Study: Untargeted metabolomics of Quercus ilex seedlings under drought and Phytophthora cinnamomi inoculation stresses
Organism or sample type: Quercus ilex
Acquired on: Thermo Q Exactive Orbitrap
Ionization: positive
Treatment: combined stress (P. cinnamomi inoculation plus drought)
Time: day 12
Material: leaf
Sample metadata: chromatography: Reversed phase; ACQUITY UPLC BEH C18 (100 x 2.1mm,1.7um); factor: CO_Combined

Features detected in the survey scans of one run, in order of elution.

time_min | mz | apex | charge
7.29 | 123.0438 | 6.4e6 | 1
7.29 | 224.1277 | 2.3e6 | 1
7.29 | 510.2688 | 1.8e6 | 1
7.30 | 533.2349 | 3.2e6 | 1
7.31 | 239.2000 | 4.3e6 | 1
7.31 | 279.1926 | 3.3e6 | 1
7.31 | 327.1584 | 4.1e6 | 1
7.31 | 345.1690 | 3.0e6 | 1
7.31 | 679.3289 | 1.8e6 | 1
7.31 | 137.0594 | 1.4e6 | -
7.32 | 362.1954 | 2.8e6 | 1
7.32 | 265.1041 | 1.6e6 | -
7.32 | 531.2190 | 2.4e6 | 1
7.33 | 113.0958 | 1.8e6 | -
7.34 | 98.9839 | 1.2e7 | -
7.34 | 357.2605 | 2.0e6 | 1
7.34 | 129.0543 | 2.0e6 | -
7.34 | 644.9505 | 1.6e6 | 2
7.36 | 537.2660 | 7.7e6 | 1
7.36 | 499.2140 | 8.2e6 | 1
7.36 | 291.1198 | 3.6e6 | -
7.36 | 494.2589 | 2.0e6 | 1
7.37 | 525.2297 | 1.8e6 | 1
7.37 | 517.2399 | 1.8e6 | 1
7.37 | 233.1168 | 1.6e6 | -
7.37 | 547.2505 | 1.8e6 | 1
7.38 | 221.1144 | 2.2e6 | 1
7.38 | 193.1196 | 9.7e6 | 1
7.38 | 255.0899 | 2.7e6 | 1
7.38 | 483.2193 | 1.6e6 | 1
7.39 | 637.1540 | 3.2e6 | 1
7.39 | 249.1092 | 3.1e6 | 1
7.39 | 659.1359 | 2.8e6 | 1
7.39 | 343.2837 | 1.8e6 | 1
7.40 | 219.1739 | 2.0e6 | 1
7.40 | 439.2294 | 1.8e6 | 1
7.40 | 637.1877 | 1.6e6 | 1
7.40 | 339.1772 | 1.6e6 | 1
7.40 | 615.2062 | 1.6e6 | 1
7.40 | 235.1687 | 1.6e6 | -
7.41 | 223.1688 | 1.5e6 | -
7.42 | 251.1613 | 1.2e7 | 1
7.42 | 577.2244 | 5.4e6 | 1
7.42 | 213.1456 | 4.1e6 | 1
7.42 | 193.1584 | 3.8e6 | 1
7.42 | 211.1688 | 3.2e6 | 1
7.42 | 231.1351 | 3.0e6 | 1
7.42 | 175.1478 | 2.3e6 | 1
7.42 | 246.2059 | 1.9e6 | -
7.43 | 485.2349 | 3.2e6 | -
7.44 | 225.1481 | 2.6e6 | 1
7.44 | 653.2192 | 1.7e6 | 1
7.44 | 251.1273 | 1.5e6 | 1
7.44 | 283.1535 | 1.4e6 | 1
7.44 | 291.1198 | 6.7e6 | 1
7.44 | 233.1168 | 2.0e6 | 1
7.46 | 701.4924 | 3.3e6 | 2
7.46 | 238.1772 | 2.1e6 | 1
7.46 | 216.1954 | 1.4e6 | -
7.47 | 249.1092 | 3.3e6 | 1
7.49 | 487.2141 | 1.1e7 | 1
7.49 | 313.1640 | 2.9e6 | 1
7.49 | 482.2587 | 1.9e6 | 1
7.49 | 515.2089 | 1.9e6 | 1
7.49 | 125.9860 | 6.4e6 | -
7.49 | 577.2245 | 3.7e6 | 1
7.50 | 385.2918 | 7.6e6 | 1
7.50 | 231.0987 | 1.7e6 | 1
7.50 | 547.2140 | 9.4e6 | 1
7.51 | 541.2245 | 7.0e6 | 1
7.52 | 341.2657 | 4.8e6 | 1
7.52 | 301.2732 | 2.3e6 | 1
7.52 | 527.2453 | 2.2e6 | 1
7.54 | 177.0542 | 8.8e6 | 1
7.54 | 149.0230 | 6.6e6 | 1
7.54 | 223.0961 | 6.1e6 | 1
7.54 | 188.2005 | 3.5e6 | 1
7.54 | 545.3285 | 3.1e6 | 1
7.54 | 531.2766 | 2.1e6 | 1
7.54 | 163.0386 | 1.9e6 | -
7.54 | 181.0491 | 1.7e6 | -
7.54 | 501.2300 | 1.6e6 | 1
7.57 | 539.2824 | 1.6e6 | 1
7.57 | 125.9860 | 7.1e6 | -
7.57 | 307.2626 | 4.4e6 | 1
7.57 | 235.1688 | 2.6e6 | 1
7.57 | 325.2731 | 1.7e6 | 1
7.57 | 295.1511 | 1.6e6 | 1
7.57 | 497.2008 | 1.6e6 | 1
7.58 | 758.0344 | 2.8e6 | 2
7.58 | 289.2521 | 2.1e6 | 1
7.58 | 361.2941 | 1.8e6 | 1
7.59 | 547.2139 | 7.7e6 | 1
7.59 | 293.1718 | 4.9e6 | 1
7.59 | 334.2218 | 4.1e6 | 1
7.59 | 137.1322 | 2.9e6 | 1
7.59 | 401.1474 | 2.0e6 | 1
7.60 | 519.1828 | 2.6e6 | -
7.60 | 541.2245 | 2.6e6 | 1
7.62 | 181.1219 | 9.1e6 | 1
7.62 | 199.1325 | 6.4e6 | 1
7.62 | 201.1634 | 5.8e6 | 1
7.62 | 219.1739 | 5.2e6 | 1
7.62 | 203.1791 | 3.5e6 | 1
7.62 | 213.1482 | 1.9e6 | 1
7.62 | 249.1092 | 1.7e6 | 1
7.63 | 639.2975 | 3.7e6 | 1
7.63 | 328.1349 | 1.5e6 | 2
7.64 | 575.2817 | 1.9e6 | 1
7.65 | 263.1638 | 1.3e7 | 1
7.66 | 213.1845 | 1.5e6 | 1
7.67 | 195.1740 | 2.3e6 | 1
7.67 | 177.1634 | 2.0e6 | 1
7.67 | 235.1688 | 1.8e6 | 1
7.67 | 814.5764 | 1.9e6 | 2
7.68 | 125.9860 | 7.1e6 | -
7.68 | 249.1456 | 1.6e6 | 1
7.69 | 180.1355 | 6.3e6 | 1
7.69 | 341.2657 | 2.6e6 | 1
7.70 | 125.9860 | 7.1e6 | -
7.70 | 249.1092 | 2.0e6 | 1
7.70 | 163.0750 | 1.8e6 | 1
7.70 | 673.3912 | 1.5e6 | 1
7.71 | 381.2604 | 2.7e6 | 1
7.71 | 307.2626 | 2.5e6 | 1
7.73 | 182.0232 | 1.6e6 | -
7.74 | 233.1507 | 2.1e6 | 1
7.77 | 423.2345 | 2.4e6 | 1
7.77 | 203.1791 | 2.7e6 | 1
7.78 | 279.1926 | 2.3e6 | 1
7.79 | 327.2888 | 5.7e6 | 1
7.79 | 309.2783 | 2.8e6 | 1
7.79 | 184.9852 | 2.6e6 | -
7.79 | 555.2767 | 1.5e6 | -
7.79 | 139.0543 | 1.5e6 | -
7.79 | 447.2619 | 1.5e6 | 1
7.79 | 363.3098 | 8.1e6 | 1
7.79 | 291.2677 | 4.7e6 | 1
7.79 | 345.2993 | 3.1e6 | 1
7.82 | 245.1507 | 2.4e6 | 1
7.84 | 235.1299 | 2.3e6 | 1
7.84 | 315.1925 | 2.1e6 | 1
7.85 | 231.1351 | 5.1e6 | 1
7.85 | 227.1037 | 2.6e6 | 1
7.86 | 251.1248 | 2.3e6 | 1
7.87 | 235.1662 | 3.1e6 | -
7.87 | 195.1740 | 1.4e6 | -
7.88 | 209.1533 | 1.2e7 | 1
7.88 | 244.1904 | 1.2e7 | 1
7.88 | 151.1114 | 3.0e6 | 1
7.88 | 529.3336 | 2.9e6 | 1
7.88 | 191.1426 | 2.2e6 | 1
7.88 | 226.1797 | 7.8e6 | 1
7.88 | 527.2453 | 3.4e6 | 1
7.89 | 351.2135 | 2.6e6 | 1
7.89 | 307.2626 | 1.8e6 | 1
7.89 | 251.1613 | 4.9e6 | 1
7.89 | 229.1794 | 4.8e6 | 1
7.90 | 429.2814 | 2.7e6 | 1
7.91 | 125.9860 | 8.1e6 | -
7.92 | 293.2106 | 1.8e6 | 1
7.92 | 315.1925 | 4.8e6 | 1
7.95 | 282.2035 | 1.1e7 | 1
7.95 | 228.1954 | 6.9e6 | 1
7.95 | 279.0929 | 5.0e6 | 1
7.95 | 301.0748 | 2.7e6 | 1
7.95 | 165.1270 | 1.5e6 | 1
7.95 | 250.1773 | 5.1e6 | 1
7.96 | 673.3910 | 5.9e6 | 1
7.96 | 453.3354 | 2.6e6 | 1
7.96 | 517.2399 | 1.6e6 | 1
7.97 | 125.9860 | 8.4e6 | -
7.97 | 249.1456 | 4.1e6 | 1
7.98 | 277.1769 | 2.0e6 | 1
8.00 | 423.2345 | 1.4e6 | 1
8.01 | 233.1507 | 2.0e6 | 1
8.01 | 203.1791 | 1.6e6 | 1
8.01 | 193.1584 | 1.4e6 | 1
8.04 | 275.1248 | 1.5e6 | 1
8.05 | 367.2811 | 3.7e6 | 1
8.05 | 263.1637 | 3.0e6 | 1
8.05 | 239.1249 | 1.9e6 | 1
8.06 | 805.1725 | 1.7e6 | 1
8.07 | 531.3493 | 5.5e6 | 1
8.07 | 783.1906 | 1.8e6 | 1
8.07 | 277.1769 | 1.7e6 | 1
8.08 | 235.1663 | 4.9e6 | -
8.10 | 307.2626 | 4.6e6 | 1
8.13 | 385.2917 | 4.8e6 | 1
8.15 | 379.2447 | 2.9e6 | 1
8.16 | 263.0557 | 2.9e6 | -
8.17 | 355.2448 | 7.2e6 | 1
8.17 | 333.2629 | 5.6e6 | 1
8.17 | 259.1664 | 2.2e6 | 1
8.17 | 297.2419 | 1.6e6 | 1
8.17 | 237.1845 | 4.6e6 | 1
8.18 | 671.3753 | 4.3e6 | 1
8.18 | 531.3496 | 3.7e6 | 1
8.18 | 805.1726 | 1.4e6 | -
8.19 | 529.3337 | 5.5e6 | 1
8.19 | 353.2292 | 2.6e6 | 1
8.19 | 451.3198 | 1.8e6 | 1
8.20 | 283.0849 | 2.7e6 | 1
8.20 | 668.4357 | 2.0e6 | 1
8.20 | 269.1055 | 1.8e6 | 1
8.20 | 453.3355 | 7.1e6 | 1
8.20 | 251.0586 | 4.5e6 | 1
8.20 | 167.1063 | 4.0e6 | 1
8.20 | 489.3565 | 3.2e6 | 1
8.20 | 341.2656 | 3.2e6 | -
8.20 | 205.1583 | 2.0e6 | 1
8.22 | 261.1820 | 1.9e6 | 1
8.22 | 379.1720 | 1.5e6 | 1
8.23 | 383.2761 | 9.8e6 | 1
8.23 | 325.2731 | 1.6e6 | 1
8.27 | 276.2681 | 2.2e6 | 1
8.28 | 125.9860 | 9.1e6 | -
8.28 | 259.0936 | 2.2e6 | 1
8.28 | 140.0679 | 2.0e6 | -
8.28 | 395.2760 | 1.5e6 | 1
8.29 | 203.1791 | 2.5e6 | -
8.30 | 251.1613 | 5.1e6 | 1
8.30 | 193.1584 | 2.5e6 | 1
8.30 | 211.1689 | 2.3e6 | 1
8.30 | 261.1821 | 1.5e6 | 1
8.32 | 531.3493 | 1.9e6 | 1
8.35 | 555.2766 | 6.4e6 | 1
8.35 | 491.3334 | 1.5e6 | 1
8.37 | 84.9595 | 1.2e7 | -
8.37 | 311.2187 | 2.3e6 | 1
8.37 | 255.1561 | 1.8e6 | 1
8.38 | 291.2677 | 1.4e6 | 1
8.42 | 529.3335 | 2.0e6 | 1
8.43 | 249.1456 | 3.9e6 | 1
8.44 | 249.1092 | 2.2e6 | 1
8.45 | 341.2658 | 4.6e6 | 1
8.46 | 84.9595 | 1.2e7 | -
8.46 | 381.2604 | 2.0e6 | 1
8.46 | 847.1830 | 9.3e6 | 1
8.46 | 825.2013 | 7.7e6 | 1
8.46 | 432.0776 | 2.1e6 | 2
8.47 | 317.1718 | 1.6e6 | 1
8.47 | 279.0987 | 1.8e6 | 1
8.48 | 191.1426 | 2.0e6 | 1
8.49 | 437.1926 | 8.0e6 | 1
8.49 | 415.2107 | 2.1e6 | 1
8.51 | 253.0742 | 3.9e6 | 1
8.51 | 285.1005 | 1.7e6 | -
8.51 | 271.1211 | 1.4e6 | 1
8.52 | 123.1165 | 4.6e6 | 1
8.52 | 181.1219 | 2.0e6 | 1
8.52 | 497.2137 | 1.9e6 | 1
8.53 | 245.1144 | 1.1e7 | 1
8.53 | 105.0333 | 2.8e6 | 1
8.53 | 167.0700 | 1.5e6 | -
8.54 | 559.2867 | 1.8e6 | 1
8.54 | 347.3149 | 3.2e6 | 1
8.55 | 125.9860 | 9.2e6 | -
8.55 | 293.2834 | 4.9e6 | 1
8.55 | 311.2939 | 2.3e6 | 1
8.55 | 329.3044 | 1.9e6 | 1
8.56 | 537.2661 | 1.4e6 | -
8.57 | 84.9595 | 1.3e7 | -
8.57 | 365.2655 | 2.9e6 | 1
8.59 | 275.1612 | 1.8e6 | 1
8.61 | 253.1405 | 2.8e6 | 1
8.62 | 555.2766 | 2.6e6 | 1
8.62 | 527.3179 | 1.8e6 | 1
8.62 | 847.1828 | 6.6e6 | 1
8.62 | 825.2011 | 5.8e6 | 1
8.63 | 432.0775 | 1.9e6 | 2
8.63 | 299.1613 | 8.5e6 | 1
8.63 | 221.1168 | 3.3e6 | 1
8.63 | 277.1793 | 1.8e6 | 1
8.63 | 294.2058 | 1.4e6 | 1
8.64 | 199.1689 | 2.3e6 | 1
8.64 | 111.1166 | 1.8e6 | -
8.65 | 437.1925 | 1.6e6 | 1
8.65 | 84.9594 | 1.2e7 | -
8.66 | 203.1791 | 2.0e6 | 1
8.67 | 221.1895 | 1.4e6 | 1
8.67 | 261.1821 | 6.0e6 | 1
8.67 | 553.2608 | 1.9e6 | 1
8.69 | 194.1512 | 1.6e6 | -
8.69 | 172.1692 | 2.9e6 | 1
8.71 | 309.2782 | 2.8e6 | 1
8.71 | 291.2677 | 2.4e6 | 1
8.72 | 369.2969 | 7.9e6 | 1
8.73 | 135.0800 | 4.2e6 | 1
8.73 | 347.3149 | 2.1e6 | 1
8.75 | 474.2840 | 1.0e7 | 1
8.75 | 119.0851 | 7.4e6 | 1
8.75 | 846.4406 | 6.6e6 | 1
8.75 | 135.0800 | 6.0e6 | 1
8.75 | 460.2684 | 5.7e6 | 1
8.75 | 499.1628 | 4.9e6 | 1
8.75 | 483.2479 | 4.6e6 | 1
8.75 | 281.1378 | 4.2e6 | 1
8.75 | 867.3699 | 3.6e6 | 1
8.75 | 227.0821 | 2.5e6 | 2
8.75 | 434.1842 | 2.3e6 | 2
8.75 | 458.2526 | 1.4e6 | 1
8.75 | 243.0955 | 1.2e7 | 2
8.75 | 446.2528 | 4.4e6 | 1
8.75 | 476.2633 | 3.2e6 | 1
8.75 | 247.5956 | 2.9e6 | 2
8.75 | 236.0876 | 2.7e6 | 2
8.75 | 488.2996 | 2.0e6 | 1
8.75 | 505.1799 | 1.4e6 | 1
8.75 | 462.2478 | 1.4e6 | 1
8.77 | 200.2369 | 9.6e6 | 1
8.80 | 141.9583 | 2.0e6 | -
8.81 | 419.2395 | 1.7e6 | 1
8.81 | 227.1637 | 1.6e6 | 1
8.81 | 249.1456 | 2.5e6 | 1
8.81 | 252.2292 | 1.4e6 | -
8.81 | 459.4874 | 1.4e6 | 1
8.82 | 309.2782 | 1.6e6 | 1
8.85 | 296.2191 | 3.5e6 | 1
8.85 | 819.4484 | 1.8e6 | 1
8.86 | 369.2968 | 7.0e6 | -
8.87 | 537.2659 | 4.0e6 | -
8.87 | 297.1819 | 1.8e6 | 1
8.89 | 345.2393 | 2.5e6 | 1
8.89 | 379.2446 | 2.0e6 | 1
8.93 | 249.1820 | 1.1e7 | 1
8.93 | 294.2059 | 9.7e6 | 1
8.93 | 191.1790 | 1.7e6 | 1
8.93 | 221.1168 | 1.2e7 | 1
8.93 | 277.1793 | 3.1e6 | 1
8.93 | 539.2820 | 2.9e6 | 1
8.93 | 203.1062 | 2.2e6 | 1
8.93 | 336.2525 | 2.1e6 | 1
8.93 | 161.0957 | 1.9e6 | 1
8.93 | 315.1350 | 1.5e6 | 1
8.94 | 325.2707 | 3.2e6 | 1
8.94 | 379.2811 | 1.6e6 | 1
8.96 | 90.9764 | 3.0e6 | -
8.96 | 453.1665 | 2.9e6 | 1
8.96 | 851.3961 | 1.5e6 | 1
8.97 | 359.2397 | 7.8e6 | 1
8.97 | 415.2107 | 6.4e6 | 1
8.97 | 149.0958 | 5.0e6 | 1
8.97 | 354.2843 | 4.5e6 | 1
8.98 | 655.3805 | 1.7e6 | 1
8.99 | 657.3960 | 9.5e6 | 1
9.00 | 673.3924 | 1.4e6 | 1
9.01 | 553.2975 | 1.6e6 | -
9.01 | 303.1948 | 3.1e6 | 1
9.01 | 363.2497 | 1.4e6 | 1
9.02 | 249.1820 | 1.1e7 | 1
9.02 | 191.1789 | 1.5e6 | 1
9.03 | 91.0541 | 7.1e6 | 1
9.03 | 91.0524 | 2.1e6 | -
9.03 | 76.0736 | 2.0e6 | -
9.03 | 212.2367 | 1.8e6 | -
9.03 | 333.2029 | 1.5e6 | 1
9.04 | 351.2290 | 3.3e6 | 1
9.04 | 373.2106 | 3.0e6 | 1
9.04 | 301.8029 | 1.8e6 | -
9.04 | 306.8272 | 1.7e6 | -
9.04 | 361.2940 | 1.4e6 | -
9.04 | 383.2761 | 5.9e6 | 1
9.04 | 325.2705 | 3.0e6 | 1
9.05 | 241.1769 | 2.6e6 | 1
9.05 | 79.0751 | 2.3e6 | -
9.05 | 93.0544 | 1.4e6 | -
9.07 | 437.1926 | 1.6e6 | 1
9.07 | 349.2706 | 1.4e6 | 1
9.07 | 309.2054 | 2.6e6 | 1
9.07 | 221.1168 | 2.5e6 | 1
9.09 | 367.2811 | 2.1e6 | -
9.10 | 539.2817 | 5.3e6 | 1
9.12 | 553.2971 | 3.0e6 | 1
9.12 | 257.1508 | 1.4e6 | 1
9.13 | 235.1688 | 7.6e6 | 1
9.14 | 290.2837 | 2.1e6 | 1
9.14 | 331.1873 | 1.9e6 | 1
9.16 | 161.0957 | 2.0e6 | 1
9.16 | 277.1793 | 1.3e7 | 1
9.18 | 365.2655 | 1.7e6 | 1
9.19 | 437.1926 | 6.2e6 | 1
9.20 | 369.2968 | 5.0e6 | 1
9.20 | 281.2082 | 3.4e6 | 1
9.22 | 271.1663 | 1.4e6 | 1
9.22 | 249.1845 | 2.3e6 | 1
9.23 | 365.2767 | 5.7e6 | 1
9.24 | 345.2030 | 1.0e7 | 1
9.24 | 343.2949 | 5.8e6 | 1
9.24 | 323.2211 | 5.5e6 | 1
9.24 | 281.1719 | 1.9e6 | 1
9.25 | 351.2863 | 9.7e6 | 1
9.25 | 657.3960 | 2.7e6 | 1
9.26 | 511.3386 | 1.3e7 | 1
9.26 | 74.0962 | 4.3e6 | -
9.26 | 453.3354 | 1.6e6 | 1
9.26 | 140.0679 | 2.0e6 | -
9.27 | 267.1562 | 3.0e6 | 1
9.27 | 219.1739 | 1.6e6 | 1
9.27 | 391.2447 | 3.0e6 | 1
